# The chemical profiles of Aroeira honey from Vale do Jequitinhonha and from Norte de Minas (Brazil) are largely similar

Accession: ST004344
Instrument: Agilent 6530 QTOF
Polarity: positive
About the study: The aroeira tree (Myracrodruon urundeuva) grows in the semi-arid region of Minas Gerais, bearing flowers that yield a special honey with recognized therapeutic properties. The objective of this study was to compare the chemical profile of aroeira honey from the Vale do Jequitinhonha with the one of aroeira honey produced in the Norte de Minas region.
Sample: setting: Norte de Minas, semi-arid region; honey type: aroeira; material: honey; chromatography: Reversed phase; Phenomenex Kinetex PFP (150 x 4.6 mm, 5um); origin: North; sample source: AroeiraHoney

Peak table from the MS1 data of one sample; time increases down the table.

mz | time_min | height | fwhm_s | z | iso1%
120.045 | 6.91 | 1.7e3 | 4 | - | -
237.086 | 6.91 | 1.5e3 | 5 | - | -
148.039 | 6.91 | 1.3e3 | 3 | - | -
273.186 | 6.91 | 1.1e3 | 7 | - | -
192.065 | 6.92 | 2.5e3 | 4 | - | -
118.065 | 6.92 | 2.1e3 | 5 | - | -
120.953 | 6.92 | 2.0e3 | 6 | - | -
177.102 | 6.92 | 1.5e3 | 5 | - | -
254.995 | 6.92 | 1.1e3 | 9 | - | -
339.155 | 6.93 | 1.5e3 | 15 | - | -
401.190 | 6.93 | 1.1e3 | 9 | - | -
165.054 | 6.93 | 1.1e3 | 7 | - | -
297.241 | 6.94 | 1.9e3 | 11 | - | -
194.118 | 6.95 | 2.0e3 | 10 | - | -
167.034 | 6.95 | 1.2e3 | 19 | - | -
159.063 | 6.95 | 1.2e3 | 11 | - | -
175.919 | 6.96 | 1.2e3 | 5 | - | -
341.121 | 6.97 | 1.2e3 | 4 | - | -
204.059 | 6.98 | 1.3e3 | 4 | - | -
281.115 | 6.98 | 1.1e3 | 2 | - | -
294.136 | 6.98 | 1.1e3 | 7 | - | -
250.105 | 6.98 | 1.3e3 | 4 | - | -
122.967 | 7.00 | 1.5e3 | 21 | - | -
110.071 | 7.00 | 1.4e3 | 16 | - | -
111.044 | 7.01 | 1.4e3 | 16 | - | -
204.066 | 7.01 | 1.2e3 | 5 | - | -
315.158 | 7.02 | 1.5e3 | 15 | - | -
529.154 | 7.02 | 1.4e3 | 3 | - | -
176.092 | 7.03 | 1.3e3 | 5 | - | -
301.193 | 7.03 | 1.2e3 | 6 | - | -
333.144 | 7.03 | 1.1e3 | 6 | - | -
126.968 | 7.03 | 1.2e3 | 32 | - | -
135.044 | 7.03 | 1.2e3 | 18 | - | -
333.102 | 7.03 | 1.1e3 | 3 | - | -
227.125 | 7.04 | 1.5e3 | 6 | - | -
441.297 | 7.04 | 1.3e3 | 22 | 1 | 24
206.117 | 7.05 | 1.9e3 | 4 | - | -
217.104 | 7.06 | 3.8e3 | 29 | - | -
311.134 | 7.06 | 1.9e3 | 9 | - | -
429.242 | 7.06 | 1.1e3 | 5 | - | -
353.303 | 7.07 | 1.3e3 | 25 | - | -
395.181 | 7.07 | 1.2e3 | 3 | - | -
118.918 | 7.08 | 3.3e3 | 60 | - | -
317.113 | 7.08 | 1.5e3 | 4 | - | -
260.091 | 7.08 | 1.1e3 | 3 | - | -
140.957 | 7.08 | 1.1e3 | 13 | - | -
264.121 | 7.08 | 1.1e3 | 9 | - | -
289.154 | 7.09 | 4.2e3 | 3 | - | -
136.074 | 7.10 | 1.4e3 | 7 | - | -
132.080 | 7.11 | 5.0e3 | 6 | 1 | 14
116.976 | 7.12 | 3.8e3 | 87 | - | -
243.120 | 7.12 | 1.6e3 | 5 | - | -
120.907 | 7.12 | 1.1e3 | 5 | - | -
512.373 | 7.13 | 2.2e3 | 5 | - | -
501.157 | 7.13 | 1.5e3 | 5 | - | -
203.079 | 7.13 | 1.1e3 | 5 | - | -
107.049 | 7.14 | 2.8e3 | 5 | - | -
134.893 | 7.14 | 1.2e3 | 25 | - | -
309.095 | 7.14 | 2.1e3 | 5 | - | -
513.377 | 7.14 | 1.7e3 | 4 | - | -
116.930 | 7.14 | 1.7e3 | 36 | - | -
529.150 | 7.14 | 1.4e3 | 6 | - | -
446.202 | 7.15 | 1.5e3 | 15 | - | -
371.119 | 7.15 | 1.3e3 | 4 | - | -
349.136 | 7.16 | 4.7e3 | 5 | 1 | 28
216.979 | 7.16 | 1.1e3 | 13 | - | -
441.797 | 7.16 | 1.1e3 | 3 | - | -
276.123 | 7.17 | 4.6e3 | 4 | 1 | 22
144.102 | 7.17 | 1.2e3 | 8 | - | -
186.149 | 7.18 | 4.2e3 | 45 | - | -
144.079 | 7.18 | 1.1e3 | 6 | - | -
339.105 | 7.19 | 2.0e3 | 15 | - | -
109.028 | 7.19 | 1.8e3 | 32 | - | -
297.237 | 7.19 | 1.4e3 | 10 | - | -
134.096 | 7.19 | 1.1e3 | 8 | - | -
286.156 | 7.19 | 1.1e3 | 13 | - | -
244.941 | 7.20 | 1.7e3 | 20 | - | -
273.096 | 7.20 | 1.7e3 | 6 | - | -
345.104 | 7.20 | 1.5e3 | 4 | - | -
152.981 | 7.20 | 1.4e3 | 15 | - | -
391.186 | 7.21 | 1.3e3 | 4 | - | -
285.152 | 7.22 | 4.1e3 | 18 | - | -
146.061 | 7.22 | 1.4e3 | 4 | - | -
144.081 | 7.22 | 1.3e3 | 4 | - | -
248.128 | 7.22 | 1.2e3 | 12 | - | -
245.080 | 7.22 | 1.1e3 | 7 | - | -
217.106 | 7.23 | 1.9e3 | 7 | - | -
109.101 | 7.23 | 1.5e3 | 5 | - | -
303.144 | 7.23 | 1.1e3 | 7 | - | -
289.094 | 7.24 | 1.7e3 | 6 | - | -
123.117 | 7.25 | 2.3e3 | 14 | - | -
301.188 | 7.25 | 1.3e3 | 7 | - | -
124.961 | 7.25 | 1.2e3 | 10 | - | -
187.150 | 7.25 | 1.1e3 | 7 | - | -
117.057 | 7.27 | 4.3e3 | 6 | - | -
149.059 | 7.27 | 4.0e3 | 7 | - | -
192.102 | 7.27 | 1.6e3 | 6 | - | -
216.124 | 7.27 | 1.1e3 | 5 | - | -
166.086 | 7.28 | 3.3e3 | 4 | - | -
154.086 | 7.29 | 4.8e3 | 5 | - | -
180.088 | 7.29 | 1.4e3 | 4 | - | -
268.142 | 7.29 | 1.3e3 | 10 | - | -
277.117 | 7.29 | 1.1e3 | 5 | - | -
144.980 | 7.29 | 1.1e3 | 10 | - | -
176.071 | 7.30 | 2.1e3 | 34 | - | -
191.118 | 7.30 | 3.1e3 | 4 | - | -
156.138 | 7.30 | 1.7e3 | 5 | - | -
132.044 | 7.30 | 1.3e3 | 5 | - | -
166.959 | 7.30 | 1.1e3 | 28 | - | -
492.149 | 7.30 | 1.1e3 | 4 | - | -
200.092 | 7.31 | 2.9e3 | 5 | - | -
135.044 | 7.31 | 1.4e3 | 7 | - | -
248.129 | 7.31 | 1.4e3 | 7 | - | -
236.128 | 7.32 | 1.7e3 | 5 | - | -
218.117 | 7.32 | 1.4e3 | 3 | - | -
129.102 | 7.32 | 1.3e3 | 12 | - | -
137.062 | 7.32 | 1.2e3 | 6 | - | -
101.039 | 7.33 | 2.8e3 | 4 | - | -
112.955 | 7.33 | 1.9e3 | 5 | - | -
141.959 | 7.33 | 1.7e3 | 13 | - | -
208.133 | 7.33 | 1.5e3 | 4 | - | -
389.178 | 7.34 | 2.8e3 | 6 | - | -
167.049 | 7.34 | 2.6e3 | 5 | - | -
123.059 | 7.34 | 2.0e3 | 5 | - | -
107.072 | 7.34 | 1.7e3 | 19 | - | -
154.976 | 7.34 | 1.5e3 | 5 | - | -
111.060 | 7.35 | 1.8e3 | 7 | - | -
142.086 | 7.35 | 1.5e3 | 4 | - | -
109.045 | 7.35 | 1.3e3 | 4 | - | -
313.120 | 7.35 | 1.2e3 | 8 | - | -
292.118 | 7.35 | 1.8e3 | 19 | - | -
134.941 | 7.35 | 1.1e3 | 30 | - | -
128.143 | 7.36 | 3.8e3 | 20 | - | -
140.956 | 7.36 | 1.2e3 | 13 | - | -
467.203 | 7.37 | 1.1e3 | 4 | - | -
315.156 | 7.38 | 1.6e3 | 7 | - | -
247.109 | 7.39 | 1.9e3 | 4 | - | -
190.086 | 7.40 | 4.7e3 | 35 | - | -
116.935 | 7.40 | 1.2e3 | 3 | - | -
360.110 | 7.40 | 1.2e3 | 4 | - | -
145.076 | 7.41 | 2.7e3 | 4 | - | -
173.106 | 7.41 | 2.1e3 | 5 | - | -
158.154 | 7.41 | 1.2e3 | 3 | - | -
123.114 | 7.41 | 1.2e3 | 5 | - | -
255.268 | 7.41 | 1.2e3 | 7 | - | -
135.051 | 7.41 | 2.0e3 | 4 | - | -
334.138 | 7.41 | 1.6e3 | 4 | - | -
529.153 | 7.41 | 1.5e3 | 4 | - | -
149.059 | 7.42 | 3.3e3 | 12 | - | -
339.104 | 7.42 | 1.6e3 | 6 | - | -
380.133 | 7.42 | 1.4e3 | 4 | - | -
305.115 | 7.43 | 1.8e3 | 5 | - | -
133.064 | 7.44 | 1.6e3 | 8 | - | -
305.112 | 7.44 | 1.3e3 | 5 | - | -
126.949 | 7.44 | 1.2e3 | 11 | - | -
441.800 | 7.44 | 1.2e3 | 3 | - | -
321.144 | 7.44 | 1.2e3 | 4 | - | -
395.181 | 7.45 | 4.7e3 | 4 | 1 | 20
154.049 | 7.45 | 3.4e3 | 4 | - | -
110.070 | 7.45 | 1.3e3 | 20 | - | -
134.894 | 7.45 | 1.1e3 | 5 | - | -
159.067 | 7.46 | 4.6e3 | 4 | - | -
222.112 | 7.46 | 1.6e3 | 5 | - | -
130.086 | 7.46 | 1.4e3 | 3 | - | -
185.111 | 7.46 | 1.4e3 | 28 | - | -
131.068 | 7.46 | 1.2e3 | 16 | - | -
116.931 | 7.46 | 1.2e3 | 9 | - | -
393.297 | 7.46 | 2.0e3 | 47 | - | -
319.163 | 7.46 | 1.3e3 | 4 | - | -
398.180 | 7.46 | 1.3e3 | 5 | - | -
241.107 | 7.47 | 1.4e3 | 4 | - | -
216.978 | 7.47 | 1.1e3 | 18 | - | -
129.103 | 7.48 | 1.2e3 | 6 | - | -
310.092 | 7.49 | 2.2e3 | 6 | 1 | 29
258.170 | 7.49 | 1.6e3 | 13 | - | -
322.128 | 7.50 | 2.1e3 | 5 | - | -
359.152 | 7.50 | 1.2e3 | 4 | - | -
120.953 | 7.51 | 1.2e3 | 14 | - | -
300.179 | 7.52 | 1.6e3 | 3 | - | -
189.077 | 7.52 | 1.4e3 | 6 | - | -
146.060 | 7.52 | 3.3e3 | 5 | - | -
267.128 | 7.52 | 1.5e3 | 5 | - | -
329.171 | 7.53 | 2.4e3 | 4 | - | -
315.157 | 7.53 | 1.8e3 | 20 | - | -
289.118 | 7.53 | 1.8e3 | 5 | - | -
308.113 | 7.53 | 1.5e3 | 4 | - | -
138.964 | 7.53 | 1.5e3 | 33 | - | -
317.114 | 7.53 | 1.2e3 | 6 | - | -
134.893 | 7.53 | 1.1e3 | 26 | - | -
297.239 | 7.54 | 2.1e3 | 5 | - | -
122.969 | 7.54 | 1.4e3 | 9 | - | -
273.184 | 7.54 | 1.1e3 | 10 | - | -
109.099 | 7.54 | 1.1e3 | 4 | - | -
220.134 | 7.55 | 4.6e3 | 4 | 1 | 18
502.187 | 7.55 | 1.1e3 | 2 | - | -
122.069 | 7.56 | 1.4e3 | 7 | - | -
167.034 | 7.56 | 1.3e3 | 18 | - | -
109.102 | 7.56 | 1.1e3 | 23 | - | -
140.984 | 7.56 | 1.1e3 | 6 | - | -
313.176 | 7.56 | 1.1e3 | 5 | - | -
310.095 | 7.57 | 3.2e3 | 7 | - | -
110.975 | 7.57 | 3.2e3 | 34 | - | -
279.159 | 7.57 | 1.4e3 | 30 | - | -
137.060 | 7.57 | 3.7e3 | 5 | - | -
502.191 | 7.57 | 2.0e3 | 9 | - | -
545.126 | 7.57 | 1.8e3 | 3 | - | -
591.123 | 7.57 | 1.7e3 | 4 | - | -
391.205 | 7.57 | 1.7e3 | 9 | - | -
327.107 | 7.57 | 1.7e3 | 5 | - | -
281.103 | 7.57 | 1.6e3 | 6 | - | -
581.097 | 7.57 | 1.5e3 | 3 | - | -
207.066 | 7.57 | 1.1e3 | 7 | - | -
236.133 | 7.57 | 1.1e3 | 6 | - | -
165.055 | 7.58 | 3.3e3 | 4 | - | -
281.101 | 7.58 | 1.8e3 | 6 | - | -
141.958 | 7.59 | 1.2e3 | 8 | - | -
100.932 | 7.60 | 1.9e3 | 63 | - | -
140.958 | 7.60 | 1.1e3 | 11 | - | -
166.958 | 7.61 | 1.2e3 | 14 | - | -
127.038 | 7.62 | 2.8e3 | 10 | - | -
152.982 | 7.62 | 1.4e3 | 20 | - | -
153.138 | 7.62 | 2.7e3 | 41 | - | -
133.927 | 7.62 | 2.2e3 | 42 | - | -
202.086 | 7.63 | 1.9e3 | 5 | - | -
322.200 | 7.64 | 4.7e3 | 4 | - | -
298.097 | 7.64 | 1.8e3 | 4 | - | -
291.135 | 7.65 | 4.9e3 | 4 | 1 | 18
136.062 | 7.65 | 3.6e3 | 3 | - | -
323.075 | 7.66 | 1.2e3 | 5 | - | -
398.182 | 7.67 | 3.6e3 | 4 | 1 | 24
114.091 | 7.68 | 2.0e3 | 15 | - | -
133.065 | 7.68 | 1.9e3 | 15 | - | -
141.957 | 7.68 | 1.3e3 | 6 | - | -
126.948 | 7.68 | 1.2e3 | 20 | - | -
396.099 | 7.68 | 1.1e3 | 7 | - | -
196.096 | 7.68 | 2.6e3 | 10 | - | -
334.128 | 7.68 | 2.4e3 | 4 | - | -
341.267 | 7.68 | 1.1e3 | 8 | - | -
144.101 | 7.68 | 1.1e3 | 25 | - | -
208.097 | 7.69 | 2.0e3 | 11 | - | -
402.113 | 7.69 | 1.9e3 | 9 | - | -
281.136 | 7.70 | 2.3e3 | 6 | 1 | 29
389.177 | 7.70 | 2.1e3 | 4 | 1 | 34
343.143 | 7.70 | 1.1e3 | 12 | - | -
310.097 | 7.71 | 1.3e3 | 6 | - | -
135.080 | 7.71 | 1.2e3 | 17 | - | -
239.149 | 7.71 | 1.2e3 | 4 | - | -
148.076 | 7.71 | 1.2e3 | 6 | - | -
150.091 | 7.72 | 1.8e3 | 8 | - | -
179.070 | 7.73 | 4.5e3 | 10 | - | -
312.144 | 7.73 | 4.4e3 | 11 | - | -
103.054 | 7.73 | 1.2e3 | 7 | - | -
238.144 | 7.73 | 3.3e3 | 5 | - | -
461.156 | 7.73 | 1.5e3 | 5 | - | -
137.964 | 7.73 | 1.4e3 | 35 | - | -
291.131 | 7.73 | 1.1e3 | 4 | - | -
162.055 | 7.74 | 4.4e3 | 4 | - | -
266.138 | 7.75 | 2.9e3 | 4 | - | -
305.140 | 7.75 | 1.5e3 | 5 | - | -
135.044 | 7.75 | 1.2e3 | 20 | - | -
216.979 | 7.75 | 1.1e3 | 6 | - | -
309.097 | 7.76 | 4.8e3 | 7 | - | -
146.059 | 7.76 | 2.4e3 | 7 | - | -
165.054 | 7.76 | 1.8e3 | 7 | - | -
323.132 | 7.76 | 1.7e3 | 10 | - | -
414.270 | 7.76 | 1.6e3 | 42 | - | -
351.080 | 7.76 | 1.4e3 | 14 | - | -
217.104 | 7.76 | 1.1e3 | 10 | - | -
320.185 | 7.78 | 3.1e3 | 3 | - | -
186.147 | 7.78 | 1.6e3 | 7 | - | -
279.119 | 7.78 | 1.2e3 | 4 | - | -
297.238 | 7.79 | 1.7e3 | 4 | - | -
320.120 | 7.79 | 1.2e3 | 4 | - | -
341.261 | 7.79 | 1.1e3 | 10 | - | -
353.303 | 7.79 | 1.3e3 | 9 | - | -
247.108 | 7.80 | 4.8e3 | 5 | 1 | 24
367.152 | 7.80 | 1.9e3 | 5 | - | -
262.134 | 7.80 | 1.8e3 | 12 | - | -
201.100 | 7.80 | 1.4e3 | 7 | - | -
127.073 | 7.81 | 1.5e3 | 8 | - | -
264.123 | 7.82 | 1.4e3 | 4 | - | -
116.930 | 7.82 | 1.3e3 | 5 | - | -
299.102 | 7.82 | 1.1e3 | 5 | - | -
441.800 | 7.83 | 1.4e3 | 14 | - | -
211.150 | 7.83 | 1.2e3 | 3 | - | -
275.110 | 7.84 | 2.3e3 | 12 | - | -
194.117 | 7.84 | 1.3e3 | 5 | - | -
253.109 | 7.84 | 2.2e3 | 4 | - | -
257.092 | 7.84 | 1.9e3 | 4 | - | -
310.131 | 7.84 | 1.8e3 | 5 | - | -
445.795 | 7.84 | 1.3e3 | 10 | - | -
441.062 | 7.85 | 1.7e3 | 3 | - | -
303.168 | 7.85 | 1.2e3 | 3 | - | -
289.093 | 7.85 | 1.1e3 | 5 | - | -
439.064 | 7.86 | 1.5e3 | 3 | - | -
175.086 | 7.87 | 2.2e3 | 7 | - | -
231.120 | 7.89 | 2.3e3 | 18 | - | -
135.042 | 7.89 | 1.1e3 | 4 | - | -
146.060 | 7.92 | 2.5e3 | 6 | - | -
479.167 | 7.93 | 3.0e3 | 4 | 1 | 28
217.105 | 7.93 | 1.3e3 | 7 | - | -
121.029 | 7.94 | 2.7e3 | 51 | - | -
387.161 | 7.95 | 3.7e3 | 4 | - | -
243.113 | 7.95 | 1.4e3 | 4 | - | -
522.163 | 7.95 | 1.3e3 | 5 | - | -
229.098 | 7.95 | 1.1e3 | 6 | - | -
371.167 | 7.95 | 4.4e3 | 3 | 1 | 30
119.048 | 7.95 | 3.9e3 | 3 | - | -
120.055 | 7.95 | 3.5e3 | 6 | - | -
359.122 | 7.95 | 2.9e3 | 4 | - | -
149.059 | 7.95 | 2.9e3 | 8 | - | -
149.080 | 7.95 | 1.6e3 | 6 | - | -
451.117 | 7.95 | 1.5e3 | 4 | - | -
521.175 | 7.95 | 1.3e3 | 4 | - | -
138.963 | 7.95 | 1.3e3 | 15 | - | -
332.020 | 7.95 | 1.2e3 | 4 | - | -
234.044 | 7.96 | 5.0e3 | 4 | - | -
120.057 | 7.96 | 3.8e3 | 4 | - | -
501.158 | 7.96 | 3.6e3 | 4 | 1 | 23
218.078 | 7.96 | 2.9e3 | 4 | - | -
117.057 | 7.96 | 2.6e3 | 4 | - | -
429.135 | 7.96 | 2.0e3 | 4 | - | -
280.051 | 7.96 | 1.8e3 | 5 | - | -
102.129 | 7.96 | 1.3e3 | 5 | - | -
368.154 | 7.96 | 1.2e3 | 5 | - | -
108.081 | 7.96 | 1.2e3 | 10 | - | -
533.219 | 7.96 | 1.1e3 | 3 | - | -
365.106 | 7.97 | 1.8e3 | 11 | - | -
376.081 | 7.97 | 1.4e3 | 5 | - | -
147.043 | 7.97 | 1.3e3 | 4 | - | -
122.035 | 7.97 | 1.2e3 | 4 | - | -
323.161 | 7.99 | 5.2e3 | 4 | 1 | 27
305.149 | 7.99 | 2.6e3 | 5 | - | -
314.159 | 7.99 | 1.5e3 | 5 | - | -
185.108 | 7.99 | 1.1e3 | 5 | - | -
310.128 | 8.00 | 3.1e3 | 7 | - | -
126.968 | 8.00 | 1.3e3 | 16 | - | -
244.098 | 8.00 | 1.1e3 | 7 | - | -
499.193 | 8.00 | 1.1e3 | 13 | - | -
378.143 | 8.00 | 1.1e3 | 4 | - | -
289.089 | 8.00 | 1.4e3 | 6 | - | -
223.068 | 8.00 | 1.2e3 | 4 | - | -
445.796 | 8.01 | 1.7e3 | 47 | - | -
302.140 | 8.03 | 3.7e3 | 7 | - | -
228.102 | 8.03 | 2.2e3 | 4 | - | -
109.028 | 8.03 | 1.8e3 | 10 | - | -
314.161 | 8.03 | 1.6e3 | 5 | - | -
253.098 | 8.03 | 1.3e3 | 11 | - | -
127.073 | 8.03 | 1.3e3 | 8 | - | -
545.125 | 8.03 | 1.2e3 | 4 | - | -
273.094 | 8.04 | 1.9e3 | 3 | - | -
363.118 | 8.04 | 1.9e3 | 27 | - | -
281.103 | 8.04 | 1.5e3 | 3 | - | -
383.071 | 8.04 | 1.2e3 | 7 | - | -
591.123 | 8.04 | 1.1e3 | 5 | - | -
529.202 | 8.05 | 4.8e3 | 9 | 1 | 26
368.104 | 8.05 | 2.5e3 | 8 | - | -
165.055 | 8.05 | 1.9e3 | 6 | - | -
387.119 | 8.05 | 1.5e3 | 5 | - | -
296.149 | 8.06 | 2.1e3 | 13 | - | -
338.144 | 8.06 | 1.9e3 | 23 | - | -
170.996 | 8.06 | 1.4e3 | 12 | - | -
339.098 | 8.06 | 1.2e3 | 2 | - | -
258.076 | 8.06 | 3.6e3 | 4 | - | -
114.091 | 8.06 | 3.3e3 | 23 | - | -
295.127 | 8.06 | 2.7e3 | 3 | - | -
167.033 | 8.06 | 1.4e3 | 11 | - | -
259.081 | 8.06 | 1.3e3 | 4 | - | -
191.002 | 8.06 | 1.2e3 | 7 | - | -
122.061 | 8.06 | 1.1e3 | 7 | - | -
128.951 | 8.07 | 3.0e3 | 119 | - | -
371.169 | 8.07 | 2.1e3 | 6 | - | -
132.080 | 8.08 | 5.0e3 | 5 | - | -
238.108 | 8.08 | 1.7e3 | 5 | - | -
141.958 | 8.08 | 1.4e3 | 16 | - | -
140.958 | 8.09 | 1.7e3 | 3 | - | -
315.159 | 8.09 | 1.6e3 | 5 | - | -
365.138 | 8.09 | 1.2e3 | 5 | - | -
323.074 | 8.09 | 1.2e3 | 6 | - | -
441.296 | 8.09 | 1.1e3 | 26 | - | -
178.086 | 8.10 | 3.5e3 | 4 | - | -
391.284 | 8.10 | 2.3e3 | 31 | - | -
277.117 | 8.10 | 1.3e3 | 6 | - | -
236.127 | 8.10 | 1.1e3 | 7 | - | -
351.077 | 8.11 | 1.6e3 | 15 | - | -
104.049 | 8.11 | 1.5e3 | 6 | - | -
259.108 | 8.11 | 1.3e3 | 3 | - | -
245.099 | 8.11 | 5.0e3 | 14 | - | -
227.125 | 8.11 | 4.0e3 | 5 | - | -
265.023 | 8.11 | 1.9e3 | 52 | - | -
223.059 | 8.11 | 1.8e3 | 3 | - | -
242.091 | 8.12 | 4.9e3 | 4 | 1 | 15
131.930 | 8.12 | 4.3e3 | 132 | - | -
331.130 | 8.13 | 3.9e3 | 4 | - | -
257.093 | 8.14 | 5.2e3 | 5 | - | -
266.138 | 8.14 | 3.9e3 | 5 | 1 | 27
111.044 | 8.14 | 1.5e3 | 13 | - | -
365.100 | 8.14 | 1.3e3 | 8 | - | -
135.080 | 8.15 | 4.4e3 | 5 | - | -
320.185 | 8.15 | 3.2e3 | 4 | 1 | 22
